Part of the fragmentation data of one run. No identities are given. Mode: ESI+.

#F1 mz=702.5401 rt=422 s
184.0608 = 100
339.2759 = 20
306.9648 = 17
235.1047 = 17
276.0445 = 15
358.0353 = 15
134.9852 = 14
664.0271 = 14
135.9928 = 13
392.9102 = 13

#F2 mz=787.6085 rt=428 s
184.0623 = 100
605.5520 = 39
482.9345 = 19
274.0593 = 16
86.0840 = 15
370.8234 = 14
97.0869 = 13
603.5318 = 13
132.9759 = 12
227.1888 = 12

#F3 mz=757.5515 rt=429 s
184.0621 = 100
146.9697 = 37
274.0876 = 13
698.5255 = 10
697.4802 = 9
122.0473 = 8
551.5020 = 8
167.0309 = 8
86.0712 = 7
500.3005 = 7

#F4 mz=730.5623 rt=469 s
184.0609 = 100
339.2818 = 16
337.2650 = 14
340.2889 = 9
97.0497 = 8
146.9677 = 7
585.5366 = 7
392.2852 = 6
339.3114 = 6
726.5602 = 5

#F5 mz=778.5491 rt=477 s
184.0626 = 100
185.0670 = 21
599.5073 = 18
725.5321 = 13
726.5552 = 11
362.7409 = 11
327.1887 = 11
86.0767 = 11
370.9460 = 11
681.4845 = 11

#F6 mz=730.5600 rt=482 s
184.0623 = 100
728.5160 = 24
337.2653 = 20
339.2797 = 17
727.5494 = 14
338.2754 = 11
726.5668 = 11
728.5667 = 9
588.5303 = 8
589.5407 = 7

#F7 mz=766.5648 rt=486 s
184.0630 = 100
577.5142 = 17
766.5703 = 17
666.4794 = 15
194.9985 = 13
612.4743 = 12
124.9828 = 12
571.5320 = 12
138.0443 = 11
573.4679 = 11

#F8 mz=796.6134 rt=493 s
184.0627 = 100
542.4863 = 22
86.0784 = 21
725.5527 = 18
185.0653 = 17
277.9530 = 13
666.4829 = 13
121.0848 = 12
447.0905 = 11
543.4944 = 11

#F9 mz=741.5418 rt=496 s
184.0613 = 100
603.5386 = 35
681.4875 = 16
98.9668 = 14
184.1031 = 13
146.9693 = 13
86.0766 = 12
508.3626 = 12
92.1305 = 12
249.1061 = 12

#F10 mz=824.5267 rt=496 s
184.0637 = 100
305.9753 = 23
666.4883 = 22
725.5601 = 19
587.2453 = 16
146.9668 = 14
756.5524 = 13
69.9495 = 13
770.6276 = 13
385.2671 = 12

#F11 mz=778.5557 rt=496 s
184.0616 = 100
723.4897 = 15
361.2657 = 13
133.0860 = 10
577.5212 = 10
733.5051 = 10
385.2653 = 9
132.0719 = 8
493.0522 = 8
599.5009 = 8

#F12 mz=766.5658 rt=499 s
184.0623 = 100
185.0674 = 18
186.0670 = 18
577.5219 = 13
95.9285 = 13
98.9667 = 12
341.3119 = 12
542.4967 = 12
207.9824 = 12
244.0953 = 12

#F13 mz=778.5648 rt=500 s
184.0619 = 100
666.4907 = 13
146.9665 = 13
725.5658 = 12
637.5667 = 11
723.4905 = 10
418.3010 = 10
221.1433 = 8
224.0024 = 8
330.0135 = 8

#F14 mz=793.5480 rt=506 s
184.0628 = 100
667.4824 = 26
605.5443 = 19
185.0670 = 17
725.5511 = 16
733.5110 = 16
603.5289 = 13
666.4818 = 13
604.5132 = 13
734.5666 = 12

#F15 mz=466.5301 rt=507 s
466.5327 = 100
242.2758 = 16
184.0592 = 14
119.9869 = 14
128.9376 = 14
242.8981 = 13
225.1348 = 13
464.2606 = 12
177.1212 = 10
214.9525 = 10

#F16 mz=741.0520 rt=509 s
184.0612 = 100
725.5693 = 32
726.5624 = 20
86.0398 = 19
68.9486 = 19
299.1295 = 18
185.0640 = 17
604.5428 = 16
738.4509 = 16
320.0721 = 15

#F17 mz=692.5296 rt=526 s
184.0622 = 100
185.0613 = 23
550.4659 = 20
552.5292 = 19
552.4888 = 17
379.2082 = 14
96.9068 = 14
553.5385 = 13
324.7876 = 13
134.9896 = 13

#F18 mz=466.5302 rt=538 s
466.5303 = 100
242.2723 = 18
263.1163 = 11
207.0463 = 10
177.1002 = 10
239.1454 = 9
140.0558 = 9
158.9515 = 9
302.0696 = 9
346.1953 = 9

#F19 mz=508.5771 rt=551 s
508.5760 = 100
283.1214 = 13
99.0283 = 12
337.0907 = 12
126.9992 = 11
162.9874 = 11
234.0117 = 11
284.2833 = 11
85.0083 = 10
147.0540 = 10

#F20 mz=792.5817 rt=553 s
184.0616 = 100
604.5379 = 18
185.0652 = 14
606.5467 = 12
605.5493 = 12
735.5298 = 12
607.5552 = 12
725.5541 = 11
86.0749 = 11
603.5303 = 11

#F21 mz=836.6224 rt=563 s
184.0619 = 100
207.9923 = 38
754.5591 = 32
833.5109 = 24
778.6017 = 23
273.9873 = 22
768.5009 = 20
774.7344 = 17
86.0805 = 17
780.5616 = 17

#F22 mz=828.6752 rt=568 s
184.0604 = 100
768.4764 = 20
164.9808 = 14
478.3156 = 14
162.0294 = 14
388.2390 = 13
305.9708 = 12
769.4976 = 12
768.5497 = 12
146.9733 = 12

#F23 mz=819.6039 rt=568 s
184.0621 = 100
754.5357 = 25
185.0654 = 21
177.1507 = 20
632.5569 = 19
756.5568 = 17
97.0753 = 16
775.5259 = 16
216.9102 = 15
760.5972 = 15

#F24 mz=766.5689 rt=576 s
184.0622 = 100
707.5001 = 11
185.0660 = 10
98.9680 = 7
146.9699 = 7
561.5206 = 7
764.5617 = 7
766.5664 = 6
709.5084 = 6
708.4987 = 6

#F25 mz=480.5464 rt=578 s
480.5467 = 100
256.2891 = 8
362.7256 = 7
213.9976 = 6
331.9524 = 6
216.9772 = 6
167.0271 = 6
184.8758 = 6
227.2397 = 6
308.1147 = 5

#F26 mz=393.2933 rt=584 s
149.0089 = 100
184.8776 = 19
391.2450 = 12
213.0914 = 11
129.8310 = 10
165.0905 = 9
268.0961 = 9
79.9419 = 9
227.9868 = 9
373.2049 = 8

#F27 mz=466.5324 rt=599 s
466.5300 = 100
195.1173 = 13
139.0952 = 13
184.8722 = 13
115.0197 = 12
451.4609 = 12
284.0854 = 12
134.0075 = 11
152.9978 = 11
319.2265 = 11

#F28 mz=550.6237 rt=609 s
550.6269 = 100
304.8368 = 16
506.5677 = 15
233.0152 = 14
313.2872 = 13
389.2933 = 13
99.0659 = 13
155.1670 = 12
147.0009 = 12
168.0310 = 12

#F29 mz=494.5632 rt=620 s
494.5634 = 100
242.2754 = 13
492.5544 = 10
184.8883 = 7
204.9747 = 7
176.0516 = 7
349.1570 = 7
268.2880 = 7
448.4455 = 7
188.9982 = 6

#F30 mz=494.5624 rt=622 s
494.5607 = 100
184.8739 = 13
309.1015 = 12
253.0379 = 9
107.9439 = 8
267.1301 = 8
252.8731 = 8
104.9897 = 7
63.9728 = 7
123.0995 = 7

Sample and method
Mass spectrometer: maXis
Sample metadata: method: C18 reversed-phase, positive ESI, maXis qTOF; run type: blank
Data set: Cross Sectional CF Sputum Samples
Accession: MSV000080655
